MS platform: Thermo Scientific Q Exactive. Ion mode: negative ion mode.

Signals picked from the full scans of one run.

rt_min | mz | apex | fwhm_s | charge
2.70 | 515.431 | 5.8e5 | 3 | 1
2.70 | 311.222 | 3.3e5 | 10 | -
2.70 | 486.227 | 3.1e5 | 2 | -
2.70 | 463.116 | 3.0e5 | 2 | -
2.70 | 389.076 | 2.9e5 | 4 | -
2.70 | 389.091 | 2.9e5 | 6 | -
2.70 | 119.050 | 2.1e5 | 5 | -
2.70 | 178.844 | 2.0e5 | 9 | -
2.70 | 521.083 | 1.8e5 | 4 | -
2.70 | 639.556 | 1.8e5 | 4 | -
2.70 | 283.191 | 1.7e5 | 8 | -
2.70 | 277.144 | 1.6e5 | 5 | -
2.70 | 167.144 | 1.6e5 | 3 | -
2.70 | 418.017 | 1.6e5 | 2 | -
2.70 | 661.540 | 1.5e5 | 3 | -
2.70 | 353.233 | 1.3e5 | 7 | -
2.70 | 449.060 | 1.3e5 | 3 | -
2.71 | 554.315 | 9.9e5 | 11 | -
2.71 | 301.166 | 7.4e5 | 5 | -
2.71 | 641.572 | 5.1e5 | 2 | -
2.71 | 357.149 | 5.0e5 | 7 | -
2.71 | 336.661 | 4.5e5 | 9 | -
2.71 | 149.060 | 3.0e5 | 5 | -
2.71 | 461.118 | 2.8e5 | 2 | -
2.71 | 420.249 | 2.5e5 | 3 | -
2.71 | 194.906 | 1.8e5 | 3 | -
2.71 | 267.072 | 1.7e5 | 5 | -
2.71 | 637.541 | 1.6e5 | 2 | -
2.71 | 157.087 | 1.5e5 | 9 | -
2.71 | 80.893 | 1.5e5 | 2 | -
2.71 | 252.884 | 1.4e5 | 2 | -
2.71 | 255.100 | 1.4e5 | 2 | -
2.71 | 111.979 | 1.4e5 | 10 | -
2.71 | 389.038 | 8.6e5 | 2 | -
2.71 | 405.207 | 4.2e5 | 4 | -
2.71 | 614.544 | 3.4e5 | 5 | -
2.71 | 122.976 | 2.7e5 | 4 | -
2.71 | 345.148 | 2.7e5 | 6 | -
2.71 | 517.337 | 2.3e5 | 4 | -
2.71 | 479.373 | 2.3e5 | 5 | -
2.71 | 343.133 | 2.1e5 | 2 | -
2.71 | 229.044 | 2.0e5 | 3 | -
2.71 | 215.092 | 1.7e5 | 5 | -
2.72 | 361.188 | 1.0e6 | 5 | 1
2.72 | 73.029 | 6.5e5 | 19 | -
2.72 | 141.017 | 5.4e5 | 18 | -
2.72 | 359.165 | 4.8e5 | 7 | -
2.72 | 417.024 | 4.2e5 | 4 | -
2.72 | 487.400 | 3.4e5 | 4 | -
2.72 | 243.196 | 2.7e5 | 3 | -
2.72 | 479.110 | 2.4e5 | 2 | -
2.72 | 79.957 | 2.2e5 | 4 | -
2.72 | 225.092 | 1.8e5 | 2 | -
2.72 | 230.012 | 1.6e5 | 3 | -
2.72 | 259.969 | 1.6e5 | 4 | -
2.72 | 321.171 | 1.5e5 | 6 | -
2.72 | 513.416 | 1.3e5 | 2 | -
2.72 | 262.620 | 1.0e6 | 6 | -
2.72 | 267.090 | 6.3e5 | 32 | -
2.72 | 359.047 | 3.3e5 | 3 | -
2.72 | 379.015 | 3.3e5 | 7 | -
2.72 | 107.050 | 3.0e5 | 8 | -
2.72 | 255.365 | 2.7e5 | 2 | -
2.72 | 382.195 | 2.7e5 | 5 | -
2.72 | 463.307 | 2.2e5 | 5 | -
2.72 | 477.112 | 2.2e5 | 2 | -
2.72 | 568.330 | 2.1e5 | 3 | -
2.72 | 333.207 | 1.8e5 | 12 | -
2.73 | 496.272 | 8.8e5 | 6 | 1
2.73 | 454.170 | 7.1e5 | 5 | -
2.73 | 250.019 | 6.4e5 | 7 | -
2.73 | 213.149 | 5.2e5 | 5 | -
2.73 | 501.416 | 4.4e5 | 5 | -
2.73 | 431.338 | 4.1e5 | 3 | -
2.73 | 217.017 | 2.9e5 | 3 | -
2.73 | 642.575 | 2.8e5 | 4 | -
2.73 | 611.246 | 2.6e5 | 2 | -
2.73 | 363.165 | 2.2e5 | 2 | -
2.73 | 405.312 | 2.1e5 | 2 | -
2.73 | 716.611 | 2.0e5 | 3 | -
2.73 | 436.243 | 1.9e5 | 3 | -
2.73 | 95.980 | 1.9e5 | 2 | -
2.73 | 364.172 | 1.8e5 | 4 | -
2.73 | 461.290 | 8.6e5 | 6 | 1
2.73 | 153.981 | 5.8e5 | 12 | -
2.73 | 473.383 | 5.4e5 | 4 | -
2.73 | 203.002 | 4.3e5 | 7 | -
2.73 | 112.955 | 3.7e5 | 3 | -
2.73 | 314.975 | 3.5e5 | 4 | -
2.73 | 260.083 | 3.4e5 | 7 | -
2.73 | 400.306 | 3.2e5 | 4 | -
2.73 | 263.130 | 2.9e5 | 2 | -
2.73 | 542.242 | 2.7e5 | 4 | -
2.73 | 283.987 | 2.0e5 | 2 | -
2.73 | 122.037 | 1.7e5 | 5 | -
2.73 | 263.013 | 1.5e5 | 2 | -
2.74 | 396.277 | 8.8e5 | 5 | -
2.74 | 456.168 | 7.3e5 | 4 | -
2.74 | 96.960 | 6.1e5 | 4 | -
2.74 | 116.928 | 5.5e5 | 8 | -
2.74 | 84.951 | 4.9e5 | 8 | -
2.74 | 297.153 | 3.6e5 | 3 | -
2.74 | 258.991 | 3.3e5 | 4 | -
2.74 | 621.400 | 3.1e5 | 3 | -
2.74 | 124.991 | 2.8e5 | 4 | -
2.74 | 279.160 | 2.8e5 | 6 | -
2.74 | 344.157 | 2.7e5 | 7 | -
2.74 | 557.333 | 2.7e5 | 4 | -
2.74 | 250.993 | 2.5e5 | 6 | -
2.74 | 415.306 | 9.6e5 | 6 | -
2.74 | 285.270 | 8.7e5 | 6 | -
2.74 | 613.540 | 7.3e5 | 9 | -
2.74 | 410.222 | 6.8e5 | 2 | -
2.74 | 349.086 | 5.4e5 | 5 | -
2.74 | 311.168 | 5.2e5 | 5 | -
2.74 | 283.110 | 4.8e5 | 2 | -
2.74 | 178.014 | 3.7e5 | 4 | -
2.74 | 401.291 | 3.5e5 | 6 | -
2.74 | 421.299 | 2.9e5 | 3 | -
2.74 | 586.512 | 2.6e5 | 4 | -
2.74 | 171.012 | 2.4e5 | 4 | -
2.74 | 243.992 | 2.4e5 | 2 | -
2.74 | 279.029 | 2.4e5 | 4 | -
2.74 | 137.986 | 2.1e5 | 1 | -
2.75 | 404.310 | 1.0e6 | 9 | -
2.75 | 715.608 | 5.3e5 | 4 | -
2.75 | 723.594 | 5.3e5 | 3 | -
2.75 | 265.148 | 4.7e5 | 5 | -
2.75 | 172.991 | 4.6e5 | 8 | -
2.75 | 509.122 | 3.8e5 | 5 | -
2.75 | 298.116 | 3.7e5 | 1 | 1
2.75 | 555.317 | 3.7e5 | 8 | -
2.75 | 694.566 | 3.6e5 | 3 | -
2.75 | 453.175 | 2.8e5 | 3 | -
2.75 | 311.295 | 2.7e5 | 6 | -
2.75 | 848.382 | 2.4e5 | 3 | -
2.75 | 561.309 | 2.4e5 | 2 | -
2.75 | 190.014 | 2.0e5 | 7 | -
2.75 | 599.245 | 1.3e5 | 3 | -
2.75 | 392.266 | 8.8e5 | 6 | -
2.75 | 240.064 | 4.6e5 | 5 | -
2.75 | 325.184 | 4.2e5 | 5 | -
2.75 | 237.149 | 3.7e5 | 4 | -
2.75 | 100.737 | 3.3e5 | 7 | -
2.75 | 79.957 | 3.2e5 | 2 | -
2.75 | 489.307 | 2.2e5 | 2 | -
2.75 | 421.332 | 1.7e5 | 3 | -
2.75 | 294.985 | 1.2e5 | 5 | -
2.76 | 687.578 | 1.0e6 | 5 | 1
2.76 | 112.971 | 8.5e5 | 7 | -
2.76 | 329.096 | 8.1e5 | 1 | -
2.76 | 115.920 | 7.8e5 | 25 | -
2.76 | 373.258 | 6.6e5 | 7 | -
2.76 | 556.331 | 6.3e5 | 4 | -
2.76 | 309.101 | 5.8e5 | 4 | -
2.76 | 223.134 | 4.1e5 | 8 | -
2.76 | 483.168 | 3.7e5 | 4 | -
2.76 | 283.416 | 3.6e5 | 4 | -
2.76 | 297.621 | 3.5e5 | 4 | -
2.76 | 263.122 | 3.4e5 | 4 | -
2.76 | 481.256 | 3.0e5 | 5 | -
2.76 | 305.096 | 2.8e5 | 2 | -
2.76 | 217.042 | 2.7e5 | 2 | -
2.76 | 214.145 | 2.4e5 | 2 | -
2.76 | 412.217 | 1.8e5 | 2 | -
2.76 | 594.240 | 7.9e5 | 7 | 1
2.76 | 110.958 | 6.7e5 | 9 | -
2.76 | 358.304 | 4.1e5 | 5 | -
2.76 | 666.535 | 3.1e5 | 3 | -
2.76 | 208.043 | 2.6e5 | 4 | -
2.77 | 297.614 | 7.6e5 | 5 | -
2.77 | 547.294 | 5.1e5 | 8 | 1
2.77 | 135.012 | 3.9e5 | 8 | -
2.77 | 616.223 | 2.5e5 | 2 | -
2.77 | 391.544 | 2.4e5 | 1 | -
2.77 | 611.525 | 2.2e5 | 8 | -
2.77 | 457.227 | 1.8e5 | 3 | -
2.77 | 530.278 | 6.3e5 | 4 | -
2.77 | 652.293 | 4.8e5 | 4 | -
2.77 | 283.115 | 2.6e5 | 3 | -
2.77 | 268.080 | 2.2e5 | 3 | -
2.77 | 353.232 | 1.3e5 | 3 | -
2.78 | 659.546 | 9.2e5 | 6 | 1
2.78 | 363.264 | 4.7e5 | 5 | -
2.78 | 137.024 | 4.2e5 | 6 | -
2.78 | 330.273 | 4.0e5 | 4 | -
2.78 | 130.944 | 3.6e5 | 14 | -
2.78 | 423.687 | 3.4e5 | 3 | -
2.78 | 78.896 | 3.3e5 | 4 | -
2.78 | 164.035 | 2.5e5 | 2 | -
2.78 | 363.165 | 2.5e5 | 3 | -
2.78 | 262.002 | 2.2e5 | 3 | -
2.78 | 255.101 | 7.3e5 | 4 | -
2.78 | 372.275 | 7.2e5 | 7 | 1
2.78 | 202.035 | 5.7e5 | 9 | -
2.78 | 141.017 | 5.5e5 | 9 | -
2.78 | 393.301 | 4.2e5 | 6 | -
2.78 | 429.195 | 3.9e5 | 7 | -
2.78 | 299.044 | 3.4e5 | 7 | -
2.78 | 315.254 | 2.7e5 | 3 | -
2.78 | 459.332 | 2.5e5 | 6 | -
2.78 | 238.018 | 2.3e5 | 2 | -
2.78 | 136.991 | 2.3e5 | 3 | -
2.78 | 349.203 | 2.2e5 | 5 | -
2.78 | 97.450 | 2.2e5 | 6 | -
2.78 | 137.986 | 2.0e5 | 3 | -
2.78 | 250.027 | 1.7e5 | 6 | -
2.78 | 224.032 | 1.6e5 | 2 | -
2.79 | 358.210 | 2.6e5 | 3 | -
2.79 | 283.079 | 2.2e5 | 2 | -
2.79 | 215.092 | 2.1e5 | 3 | -
2.79 | 112.980 | 1.7e5 | 7 | -
2.79 | 297.243 | 6.8e5 | 5 | -
2.79 | 298.046 | 4.2e5 | 4 | -
2.79 | 288.113 | 2.1e5 | 3 | -
2.80 | 227.201 | 1.0e6 | 8 | -
2.80 | 183.066 | 8.1e5 | 12 | 1
2.80 | 371.281 | 4.9e5 | 5 | -
2.80 | 215.015 | 3.9e5 | 8 | -
2.80 | 315.057 | 3.5e5 | 4 | -
2.80 | 80.894 | 3.1e5 | 3 | -
2.80 | 451.205 | 2.7e5 | 2 | -
2.80 | 418.057 | 2.5e5 | 4 | -
2.80 | 379.015 | 2.2e5 | 5 | -
2.80 | 253.144 | 2.0e5 | 5 | -
2.80 | 359.223 | 1.7e5 | 4 | -
2.80 | 93.034 | 6.2e5 | 7 | -
2.80 | 255.104 | 5.0e5 | 4 | -
2.80 | 503.207 | 4.5e5 | 6 | -
2.80 | 479.338 | 2.4e5 | 3 | -
2.80 | 79.957 | 2.4e5 | 4 | -
2.80 | 351.146 | 2.2e5 | 9 | -
2.81 | 495.119 | 6.3e5 | 4 | -
2.81 | 585.509 | 5.6e5 | 5 | -
2.81 | 457.186 | 5.2e5 | 4 | -
2.81 | 115.040 | 5.0e5 | 58 | -
2.81 | 459.369 | 3.2e5 | 4 | -
2.81 | 453.203 | 2.9e5 | 3 | -
2.81 | 472.893 | 2.8e5 | 5 | -
2.81 | 407.256 | 2.6e5 | 3 | -
2.81 | 487.401 | 2.2e5 | 5 | -
2.81 | 356.157 | 2.0e5 | 3 | -
2.81 | 743.472 | 9.3e5 | 4 | 1
2.81 | 255.360 | 3.8e5 | 4 | -
2.81 | 415.139 | 3.8e5 | 5 | -
2.81 | 154.014 | 3.4e5 | 2 | -
2.81 | 448.065 | 3.1e5 | 4 | -
2.81 | 241.217 | 2.5e5 | 2 | -
2.81 | 283.414 | 1.5e5 | 5 | -
2.82 | 449.174 | 1.0e6 | 5 | 1
2.82 | 265.074 | 9.1e5 | 34 | -
2.82 | 145.050 | 4.8e5 | 3 | -
2.82 | 85.029 | 4.6e5 | 8 | -
2.82 | 133.066 | 4.0e5 | 4 | -
2.82 | 519.202 | 3.0e5 | 6 | -
2.82 | 486.231 | 1.9e5 | 2 | -
2.82 | 241.144 | 1.9e5 | 2 | -
2.82 | 419.210 | 1.8e5 | 2 | -
2.82 | 243.123 | 1.6e5 | 3 | -
2.82 | 191.107 | 1.6e5 | 2 | -
2.82 | 155.027 | 1.6e5 | 6 | -
2.82 | 349.166 | 1.5e5 | 2 | -
2.82 | 301.015 | 1.4e5 | 10 | -
2.82 | 390.052 | 7.1e5 | 2 | -
2.82 | 447.062 | 5.5e5 | 8 | -
2.82 | 771.504 | 5.2e5 | 3 | 1
2.82 | 403.269 | 4.7e5 | 4 | -
2.82 | 827.400 | 4.5e5 | 3 | 1
2.82 | 459.201 | 3.7e5 | 5 | -
2.82 | 260.034 | 3.1e5 | 3 | -
2.82 | 473.550 | 2.9e5 | 4 | -
2.82 | 199.134 | 2.9e5 | 7 | -
2.82 | 803.494 | 2.8e5 | 2 | -
2.82 | 80.940 | 2.2e5 | 5 | -
2.82 | 78.941 | 2.0e5 | 3 | -
2.82 | 78.896 | 1.9e5 | 4 | -
2.82 | 489.307 | 1.8e5 | 3 | -
2.82 | 429.155 | 1.7e5 | 3 | -
2.82 | 223.097 | 1.6e5 | 6 | -
2.82 | 281.059 | 1.5e5 | 4 | -
2.82 | 285.207 | 1.4e5 | 7 | -
2.83 | 493.122 | 6.1e5 | 4 | -
2.83 | 451.305 | 5.3e5 | 6 | -
2.83 | 461.347 | 5.2e5 | 5 | -
2.83 | 122.033 | 4.0e5 | 13 | -
2.83 | 472.884 | 2.8e5 | 3 | -
2.83 | 165.055 | 2.3e5 | 6 | -
2.83 | 201.113 | 2.1e5 | 4 | -
2.83 | 97.029 | 1.6e5 | 3 | -
2.83 | 255.160 | 1.5e5 | 8 | -
2.83 | 95.952 | 9.0e5 | 3 | -
2.83 | 175.024 | 5.3e5 | 5 | -
2.83 | 451.169 | 3.4e5 | 4 | -
2.83 | 172.958 | 2.8e5 | 8 | -
2.83 | 195.139 | 2.7e5 | 5 | -
2.83 | 455.316 | 2.1e5 | 3 | -
2.83 | 431.315 | 2.0e5 | 2 | -
2.83 | 359.207 | 1.9e5 | 5 | -
2.83 | 337.167 | 1.8e5 | 7 | -
2.83 | 154.947 | 1.8e5 | 8 | -
2.83 | 254.882 | 1.7e5 | 3 | -
2.83 | 136.991 | 1.5e5 | 3 | -
2.83 | 198.113 | 1.4e5 | 3 | -
2.83 | 217.012 | 1.3e5 | 11 | -
2.83 | 265.127 | 1.2e5 | 2 | -
2.84 | 488.247 | 7.7e5 | 6 | 1
2.84 | 313.119 | 5.0e5 | 6 | -
2.84 | 453.221 | 2.6e5 | 3 | -
2.84 | 577.374 | 2.0e5 | 11 | -
2.84 | 131.071 | 1.9e5 | 6 | -
2.84 | 459.332 | 1.7e5 | 2 | -
2.84 | 219.102 | 1.5e5 | 2 | -
2.84 | 252.884 | 1.4e5 | 2 | -
2.84 | 116.071 | 1.4e5 | 3 | -
2.84 | 120.020 | 1.3e5 | 11 | -
2.84 | 309.170 | 1.3e5 | 3 | -
2.84 | 331.264 | 1.2e5 | 8 | -
2.84 | 333.228 | 4.9e5 | 4 | -
2.84 | 468.159 | 3.6e5 | 10 | -
2.84 | 299.259 | 3.4e5 | 4 | -
2.84 | 239.129 | 3.1e5 | 6 | -
2.84 | 113.024 | 2.3e5 | 7 | -
2.84 | 120.016 | 2.1e5 | 17 | -
2.84 | 496.124 | 1.9e5 | 4 | -
2.84 | 376.268 | 1.8e5 | 3 | -
2.84 | 344.157 | 1.7e5 | 7 | -
2.84 | 550.245 | 1.6e5 | 2 | -
2.84 | 745.479 | 1.4e5 | 3 | -
2.84 | 446.189 | 1.4e5 | 4 | -
2.84 | 547.081 | 1.4e5 | 3 | -
2.84 | 197.118 | 1.3e5 | 3 | -
2.84 | 309.280 | 1.2e5 | 7 | -
2.84 | 249.149 | 1.2e5 | 5 | -
2.85 | 162.056 | 3.0e5 | 5 | -
2.85 | 373.296 | 2.7e5 | 4 | -
2.85 | 283.155 | 2.4e5 | 12 | -
2.85 | 455.220 | 2.2e5 | 2 | -
2.85 | 277.155 | 2.1e5 | 5 | -
2.85 | 155.071 | 2.1e5 | 10 | -
2.85 | 215.165 | 1.8e5 | 5 | -
2.85 | 465.103 | 1.7e5 | 3 | -
2.85 | 307.264 | 1.5e5 | 11 | -
2.85 | 315.145 | 1.3e5 | 5 | -
2.85 | 387.238 | 1.3e5 | 5 | -
2.85 | 76.970 | 5.6e5 | 84 | -
2.85 | 478.226 | 4.7e5 | 5 | -
2.85 | 159.064 | 4.3e5 | 11 | -
2.85 | 655.551 | 2.2e5 | 8 | -
2.85 | 627.520 | 2.1e5 | 9 | -
2.85 | 327.181 | 1.9e5 | 7 | -
2.85 | 467.103 | 1.9e5 | 3 | -
2.85 | 283.191 | 1.5e5 | 8 | -
2.85 | 462.352 | 1.4e5 | 4 | -
2.85 | 302.220 | 1.4e5 | 5 | -
2.85 | 123.045 | 1.3e5 | 5 | -
2.85 | 156.001 | 1.2e5 | 30 | -
2.85 | 375.237 | 1.2e5 | 7 | -
2.86 | 381.192 | 7.4e5 | 5 | 1
2.86 | 389.054 | 6.0e5 | 4 | -
2.86 | 300.987 | 5.5e5 | 5 | -
2.86 | 264.625 | 3.8e5 | 6 | -
2.86 | 505.187 | 3.4e5 | 6 | 1
2.86 | 136.040 | 3.3e5 | 6 | -
2.86 | 227.129 | 3.3e5 | 9 | -
2.86 | 264.631 | 3.2e5 | 5 | -
2.86 | 95.980 | 2.2e5 | 61 | -
2.86 | 542.315 | 1.4e5 | 4 | -
2.86 | 221.118 | 1.2e5 | 6 | -
2.86 | 445.186 | 6.4e5 | 5 | -
2.86 | 533.217 | 5.3e5 | 4 | 1
2.86 | 225.124 | 2.3e5 | 4 | -
2.86 | 492.279 | 2.0e5 | 5 | -
2.86 | 221.104 | 1.6e5 | 8 | -
2.86 | 118.030 | 1.6e5 | 7 | -
2.86 | 196.994 | 1.5e5 | 9 | -
2.87 | 385.178 | 1.8e5 | 4 | -
2.87 | 205.087 | 1.4e5 | 4 | -
2.87 | 193.123 | 1.4e5 | 6 | -
2.87 | 521.217 | 1.4e5 | 7 | -
2.87 | 333.091 | 1.2e5 | 6 | -
2.87 | 467.063 | 1.2e5 | 2 | -
2.87 | 151.040 | 3.2e5 | 11 | -
2.87 | 264.073 | 2.4e5 | 5 | -
2.87 | 127.040 | 1.9e5 | 13 | -
2.87 | 390.534 | 1.7e5 | 3 | -
2.87 | 377.233 | 1.6e5 | 6 | -
2.88 | 149.009 | 8.6e5 | 4 | -
2.88 | 490.263 | 4.9e5 | 7 | 1
2.88 | 448.216 | 3.7e5 | 6 | -
2.88 | 135.971 | 3.5e5 | 30 | -
2.88 | 926.472 | 2.3e5 | 4 | 1
2.88 | 255.009 | 2.3e5 | 5 | -
2.88 | 169.087 | 2.0e5 | 13 | -
2.88 | 116.050 | 1.8e5 | 5 | -
2.88 | 178.844 | 1.7e5 | 6 | -
2.88 | 178.014 | 1.6e5 | 6 | -
2.88 | 460.216 | 4.8e5 | 7 | 1
2.88 | 167.037 | 4.0e5 | 5 | -
2.88 | 185.082 | 2.1e5 | 11 | -
2.88 | 265.144 | 1.5e5 | 6 | -
